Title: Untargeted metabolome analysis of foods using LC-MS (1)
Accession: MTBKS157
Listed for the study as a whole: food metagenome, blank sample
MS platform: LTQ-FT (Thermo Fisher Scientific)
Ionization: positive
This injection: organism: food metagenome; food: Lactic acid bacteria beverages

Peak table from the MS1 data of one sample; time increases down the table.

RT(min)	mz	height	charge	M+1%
24.28	287.222	6.7e3	-	-
24.33	469.563	6.2e4	3	71
24.33	703.842	3.9e4	2	70
24.33	523.032	9.6e3	-	-
24.33	674.481	9.2e3	-	-
24.33	102.091	4.7e3	-	-
24.41	605.257	3.5e4	-	-
24.41	490.723	3.1e4	-	-
24.41	750.201	1.5e4	-	-
24.41	507.237	1.5e4	3	116
24.41	392.286	1.1e4	-	-
24.41	253.092	5.8e3	-	-
24.41	172.169	5.6e3	-	-
24.49	391.171	1.6e4	-	-
24.49	560.758	8.7e3	-	-
24.56	622.815	7.8e4	2	66
24.56	593.224	2.0e4	-	-
24.56	962.238	1.6e4	-	-
24.56	271.081	1.4e4	-	-
24.56	325.210	7.7e3	-	-
24.63	327.047	4.2e4	-	-
24.63	306.118	1.6e4	-	-
24.63	334.149	1.5e4	-	-
24.70	464.180	2.7e4	-	-
24.70	311.073	2.3e4	-	-
24.70	610.560	6.3e3	-	-
24.77	541.789	4.4e4	2	65
24.77	454.171	1.6e4	-	-
24.77	186.076	1.2e4	-	-
24.77	677.024	1.0e4	-	-
24.77	562.068	9.2e3	-	-
24.77	1125.879	8.1e3	-	-
24.85	307.511	8.6e4	3	51
24.85	361.528	6.9e4	3	66
24.85	460.763	5.2e4	-	-
24.85	349.070	8.7e3	-	-
24.85	344.696	7.3e3	-	-
24.92	545.291	2.8e4	1	33
24.92	351.154	2.2e4	-	-
24.92	560.319	1.2e4	-	-
